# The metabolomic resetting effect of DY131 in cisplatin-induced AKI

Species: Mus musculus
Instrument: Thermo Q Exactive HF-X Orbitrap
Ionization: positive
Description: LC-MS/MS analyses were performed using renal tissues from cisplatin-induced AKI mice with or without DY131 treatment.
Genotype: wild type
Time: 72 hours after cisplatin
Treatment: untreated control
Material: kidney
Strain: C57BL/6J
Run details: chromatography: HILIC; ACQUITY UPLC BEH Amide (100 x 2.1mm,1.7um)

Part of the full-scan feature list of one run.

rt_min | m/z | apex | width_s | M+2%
10.28 | 297.1 | 4.6e3 | 10 | -
10.28 | 332.1 | 4.3e3 | 10 | -
10.30 | 211.2 | 1.3e4 | 4 | -
10.30 | 315.1 | 1.3e4 | 40 | -
10.30 | 196.2 | 1.1e4 | 97 | -
10.30 | 186.1 | 9.6e3 | 33 | -
10.30 | 346.9 | 9.5e3 | 22 | -
10.31 | 200.1 | 2.3e4 | 18 | -
10.31 | 247.1 | 1.6e4 | 17 | -
10.33 | 140.1 | 5.1e4 | 25 | -
10.33 | 433.3 | 6.0e3 | 12 | -
10.34 | 187.1 | 3.6e4 | 7 | -
10.34 | 173.1 | 1.8e4 | 7 | -
10.36 | 282.2 | 5.9e3 | 8 | -
10.38 | 250.2 | 9.9e3 | 17 | -
10.39 | 329.2 | 6.0e3 | 4 | -
10.41 | 153.1 | 5.7e4 | 13 | -
10.41 | 199.2 | 3.3e4 | 11 | -
10.41 | 334.1 | 6.9e3 | 32 | -
10.41 | 420.3 | 5.9e3 | 20 | -
10.43 | 264.2 | 5.7e3 | 9 | -
10.45 | 322.2 | 5.7e3 | 32 | -
10.45 | 329.2 | 4.5e3 | 5 | -
10.45 | 246.1 | 3.9e3 | 7 | -
10.46 | 265.1 | 2.3e4 | 8 | -
10.48 | 225.2 | 3.3e4 | 20 | -
10.48 | 248.1 | 6.1e3 | 19 | -
10.48 | 244.9 | 5.6e3 | 36 | -
10.48 | 435.2 | 4.5e3 | 12 | -
10.49 | 187.1 | 3.7e4 | 11 | -
10.51 | 199.2 | 3.2e4 | 4 | -
10.51 | 161.0 | 8.0e3 | 16 | -
10.51 | 260.2 | 4.1e3 | 8 | -
10.53 | 203.0 | 5.7e3 | 8 | -
10.54 | 760.6 | 2.4e5 | 7 | -
10.54 | 256.3 | 1.8e5 | 4 | -
10.54 | 184.1 | 1.2e5 | 4 | -
10.54 | 236.1 | 3.1e4 | 6 | -
10.54 | 166.1 | 2.1e4 | 9 | -
10.54 | 298.3 | 7.8e3 | 34 | -
10.54 | 433.3 | 7.4e3 | 27 | -
10.54 | 282.2 | 4.8e3 | 6 | -
10.54 | 76.0 | 3.7e3 | 9 | -
10.56 | 235.2 | 5.5e3 | 12 | -
10.58 | 199.2 | 3.5e4 | 13 | -
10.58 | 198.1 | 1.1e4 | 19 | -
10.58 | 269.1 | 8.1e3 | 31 | -
10.59 | 153.1 | 6.0e4 | 13 | -
10.59 | 82.1 | 5.8e3 | 19 | -
10.59 | 898.8 | 5.3e3 | 12 | -
10.61 | 137.0 | 5.6e4 | 4 | -
10.61 | 108.0 | 3.1e4 | 25 | -
10.61 | 901.8 | 6.1e3 | 19 | -
10.61 | 685.2 | 5.2e3 | 16 | -
10.63 | 140.1 | 7.2e4 | 18 | -
10.63 | 386.1 | 1.6e4 | 30 | -
10.64 | 212.2 | 5.7e4 | 24 | -
10.64 | 173.1 | 1.8e4 | 16 | -
10.64 | 145.1 | 5.4e3 | 16 | -
10.66 | 182.1 | 2.3e4 | 9 | -
10.66 | 923.7 | 1.1e4 | 10 | -
10.66 | 161.1 | 9.7e3 | 14 | -
10.66 | 248.1 | 6.5e3 | 5 | -
10.66 | 432.2 | 4.9e3 | 15 | -
10.66 | 304.1 | 3.8e3 | 18 | -
10.68 | 170.1 | 3.5e4 | 11 | -
10.68 | 900.8 | 1.0e4 | 18 | -
10.68 | 298.1 | 6.0e3 | 33 | -
10.69 | 806.6 | 3.4e5 | 5 | -
10.69 | 140.1 | 8.2e4 | 5 | -
10.69 | 256.3 | 5.7e4 | 10 | -
10.69 | 810.6 | 5.3e4 | 9 | -
10.69 | 113.1 | 3.5e4 | 12 | -
10.69 | 265.1 | 2.6e4 | 12 | -
10.69 | 902.8 | 2.5e4 | 28 | -
10.69 | 780.6 | 2.0e4 | 9 | -
10.69 | 247.1 | 2.0e4 | 16 | -
10.69 | 787.6 | 1.7e4 | 7 | -
10.69 | 833.6 | 1.6e4 | 8 | -
10.69 | 184.1 | 1.4e4 | 6 | -
10.69 | 766.6 | 1.3e4 | 9 | -
10.69 | 764.5 | 1.2e4 | 10 | -
10.69 | 297.1 | 3.8e3 | 10 | -
10.71 | 231.0 | 6.5e3 | 11 | -
10.71 | 874.8 | 5.7e3 | 12 | -
10.71 | 234.2 | 5.3e3 | 9 | -
10.71 | 75.1 | 3.5e3 | 11 | -
10.73 | 182.1 | 1.9e4 | 4 | -
10.73 | 627.5 | 7.0e3 | 9 | -
10.74 | 230.2 | 5.8e3 | 11 | -
10.76 | 137.0 | 7.3e4 | 9 | -
10.76 | 269.1 | 7.7e3 | 5 | -
10.76 | 877.8 | 5.6e3 | 17 | -
10.76 | 352.3 | 4.7e3 | 10 | -
10.76 | 452.3 | 4.1e3 | 13 | -
10.76 | 246.1 | 3.6e3 | 17 | -
10.78 | 140.1 | 8.7e4 | 4 | -
10.78 | 903.8 | 1.4e4 | 37 | -
10.78 | 330.1 | 5.8e3 | 10 | -
10.78 | 240.1 | 4.7e3 | 11 | -
